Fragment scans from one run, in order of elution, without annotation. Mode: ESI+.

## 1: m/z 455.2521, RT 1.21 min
Big peaks (> 33 %): 59.0621,455.2540. Small peaks (≤ 8 %): 119.0847,314.2413,335.1278,397.1846.

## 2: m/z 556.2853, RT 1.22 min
Big peaks (> 33 %): 257.1377,556.2913. Mid-size peaks (8–33 %): 273.1348,371.2300,380.1447,397.1541,398.1595,415.2694,496.1730,522.2859. Small peaks (≤ 8 %): 102.1253,124.0162,133.0862,142.0244,157.0506,171.0641,185.0823,213.1033,228.1303,228.1449,244.0733,266.1578,285.0605,336.1681,414.1736,496.2665,496.2961,539.4324.

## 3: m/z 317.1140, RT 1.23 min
Big peaks (> 33 %): 317.1142. Mid-size peaks (8–33 %): 256.9619,282.2529,300.2610. Small peaks (≤ 8 %): 55.0590,59.0633,83.0875,88.1152,96.0935,98.9755,134.1140,196.9519,245.2215,246.2160,246.2309,254.2474,257.0064,258.1424,258.2570,263.2393,264.2358,264.2483,281.2534,298.9565,299.2690,300.2000,300.2354,300.2985.

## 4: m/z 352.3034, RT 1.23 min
Big peaks (> 33 %): 74.0971,335.2784,352.3034. Mid-size peaks (8–33 %): 89.0611,133.0828,195.1190. Small peaks (≤ 8 %): 59.0614,85.1090,151.0977,177.1046,279.0915.

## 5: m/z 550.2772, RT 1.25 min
Big peaks (> 33 %): 272.2589,533.2574,550.2817. Mid-size peaks (8–33 %): 119.0859,265.1080,399.1726,490.2181,507.2451. Small peaks (≤ 8 %): 88.1153,119.0468,129.0564,413.1589,429.1688,477.2221,548.5952.

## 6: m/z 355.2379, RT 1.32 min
Big peaks (> 33 %): 59.0626. Mid-size peaks (8–33 %): 149.0192,279.1717,295.1949,299.1415,320.2708,338.1700. Small peaks (≤ 8 %): 81.0724,119.0813,133.0629,133.1062,151.0756,165.0759,188.1109,205.0826,221.1212,231.0789,242.1100,267.1214,337.3036,338.2141.

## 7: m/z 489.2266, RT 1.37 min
Big peaks (> 33 %): 489.2247. Mid-size peaks (8–33 %): 59.0630,472.2744. Small peaks (≤ 8 %): 105.0697,119.0845,120.0877,133.0627,134.0675,135.0794,136.0833,223.0434,232.1059,249.0985,249.1140,250.1158,281.1345,310.1746,369.1611,415.2224,416.2147,429.1468,430.2513,431.1604.

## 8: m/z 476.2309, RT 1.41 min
Big peaks (> 33 %): 431.1774,476.2302. Small peaks (≤ 8 %): 243.0114,271.2073,375.1109,433.2320,435.1141,441.3083,459.2657.

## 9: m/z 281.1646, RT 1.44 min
Big peaks (> 33 %): 149.0219,150.0255,151.0272. Mid-size peaks (8–33 %): 206.0919,207.0920,281.1623. Small peaks (≤ 8 %): 121.0281,122.0314,123.0336,205.0884.

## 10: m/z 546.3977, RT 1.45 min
Big peaks (> 33 %): 546.3944. Mid-size peaks (8–33 %): 529.3693. Small peaks (≤ 8 %): 89.0600,104.1084,121.0664,124.9979,133.0848,165.0907,177.1134,184.0732,207.9919,209.1189,247.2021,291.2295,335.2589,359.2044,403.2220,403.2391,415.2125,425.1595,426.1548,459.2516,485.2039,485.3387,487.2364,528.3427,529.2518,529.2897.

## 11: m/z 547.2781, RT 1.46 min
Big peaks (> 33 %): 547.2800. Mid-size peaks (8–33 %): 530.3804. Small peaks (≤ 8 %): 59.0615,119.0840,133.0807,184.0711,185.0723,209.1173,291.2292,292.2392,383.1392,395.1829,403.2457,404.2282,417.1546,425.1915,427.1366,427.1671,442.2409,443.0953,459.2415,460.2492,486.2041,488.9398,529.2388,529.3635,530.2434,530.2672.

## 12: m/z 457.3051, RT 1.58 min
Big peaks (> 33 %): 59.0627,296.2960,328.2824,328.2996,399.3503,413.2094,422.2542,440.2940. Mid-size peaks (8–33 %): 60.0810,74.0974,88.1146,133.0609,156.1355,169.0246,191.1715,250.9868,296.2773,311.1144,316.2991,356.0940,375.1547,381.2184,397.3017,422.2749,440.2570. Small peaks (≤ 8 %): 357.9701,397.2342,413.3012.

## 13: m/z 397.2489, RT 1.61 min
Big peaks (> 33 %): 59.0622,397.2502. Small peaks (≤ 8 %): 88.1093,107.0862,113.0603,119.0294,119.0832,133.0626,133.0803,135.0816,173.1006,173.1219,207.0963,256.9709,263.1252,267.1703,271.1485,285.1806,293.2899,293.3021,296.1844,337.2083,361.3121.

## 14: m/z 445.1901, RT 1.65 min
Big peaks (> 33 %): 445.1874. Mid-size peaks (8–33 %): 389.1288. Small peaks (≤ 8 %): 59.0632,60.0822,85.0296,145.0491,146.0557,147.1130,163.0530,213.1671,215.1348,215.1461,223.0505,257.0301,271.2071,279.1152,297.1235,301.1439,332.0107,333.0644,335.1791.

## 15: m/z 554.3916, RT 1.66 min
Big peaks (> 33 %): 496.3385. Mid-size peaks (8–33 %): 184.0722,554.3907. Small peaks (≤ 8 %): 478.3308.

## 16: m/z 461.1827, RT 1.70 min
Big peaks (> 33 %): 433.1566,461.1830. Mid-size peaks (8–33 %): 119.0867,281.1748,341.2026,377.0887,401.1455,405.1150,416.2120. Small peaks (≤ 8 %): 120.0865,135.0807,136.0840,147.0189,147.1124,215.1393,223.0507,241.0580,245.0001,271.2039,279.1100,321.0246,335.1808,341.1247,341.2372,401.2548,405.1741,415.2055,443.3851.

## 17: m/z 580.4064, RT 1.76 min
Big peaks (> 33 %): 522.3547. Mid-size peaks (8–33 %): 184.0714,580.4047. Small peaks (≤ 8 %): 301.1403,302.1436,504.3474.

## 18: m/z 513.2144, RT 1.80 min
Big peaks (> 33 %): 457.1502,513.2133. Mid-size peaks (8–33 %): 250.9824. Small peaks (≤ 8 %): 496.3914.

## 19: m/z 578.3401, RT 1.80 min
Big peaks (> 33 %): 457.2044,518.2552,578.3330. Mid-size peaks (8–33 %): 88.1126. Small peaks (≤ 8 %): 102.1289,475.2098,491.2250,517.1566.

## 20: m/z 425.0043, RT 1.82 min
Big peaks (> 33 %): 239.1476,240.1519,407.3379,408.3369. Mid-size peaks (8–33 %): 89.0607,133.0840,177.1131. Small peaks (≤ 8 %): 134.0881,195.1271.

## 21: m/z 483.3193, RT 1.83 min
Big peaks (> 33 %): 342.2883,483.3144. Mid-size peaks (8–33 %): 340.2887,341.2943,465.3080,466.2135. Small peaks (≤ 8 %): 235.1539,236.1554,332.1433,339.2851,363.1764,423.2020,441.1700,466.3735.

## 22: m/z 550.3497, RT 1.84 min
Big peaks (> 33 %): 184.0725,550.3426. Mid-size peaks (8–33 %): 59.0623,533.2894. Small peaks (≤ 8 %): 119.0847,124.9995,229.0020,237.1625,272.2566,309.1297,435.1658,491.2364.

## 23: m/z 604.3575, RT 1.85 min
Big peaks (> 33 %): 604.3508. Mid-size peaks (8–33 %): 88.1132,544.3374. Small peaks (≤ 8 %): 104.1049,140.0673,326.2291,339.2874,435.1811,441.3125,441.3370,457.1940,458.1964,485.2506,485.2796,487.2665,488.2927,504.3318,507.2195,507.4444,515.1757,543.1657,543.1915,546.2491,546.3342,561.2353,568.2614,587.3179,587.3589.

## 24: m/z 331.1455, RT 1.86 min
Big peaks (> 33 %): 220.1249,235.1479. Mid-size peaks (8–33 %): 313.1297,331.1429. Small peaks (≤ 8 %): 149.0201,150.0268,205.1000,223.1463,281.1111,314.1456.

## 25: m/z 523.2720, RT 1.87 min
Big peaks (> 33 %): 184.0723,505.3462. Mid-size peaks (8–33 %): 104.1073,185.0755. Small peaks (≤ 8 %): 59.0630,105.1101,124.9992,340.2899,521.6945.

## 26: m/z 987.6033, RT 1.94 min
Big peaks (> 33 %): 987.6037. Mid-size peaks (8–33 %): 367.2821,480.3077,508.2982. Small peaks (≤ 8 %): 339.2881,462.2967.

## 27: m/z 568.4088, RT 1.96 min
Big peaks (> 33 %): 510.3542. Mid-size peaks (8–33 %): 184.0725,568.4051. Small peaks (≤ 8 %): 492.3445.

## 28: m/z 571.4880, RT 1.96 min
Big peaks (> 33 %): 371.2277,372.2309. Mid-size peaks (8–33 %): 89.0604,133.0856,134.0884,177.1126,554.4344. Small peaks (≤ 8 %): 178.1146,221.1388,283.1750,327.2001.

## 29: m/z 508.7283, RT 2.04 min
Big peaks (> 33 %): 367.2842. Small peaks (≤ 8 %): 368.2854.

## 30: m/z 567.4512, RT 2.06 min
Big peaks (> 33 %): 567.4557. Mid-size peaks (8–33 %): 59.0629. Small peaks (≤ 8 %): 509.3770,510.3481,525.3058,526.2395,532.3311.

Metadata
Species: Mus musculus
Treatment: high-fat diet plus streptozotocin
Strain: C57BL/6
Material: sciatic nerve
Time: 24 weeks of age
Project: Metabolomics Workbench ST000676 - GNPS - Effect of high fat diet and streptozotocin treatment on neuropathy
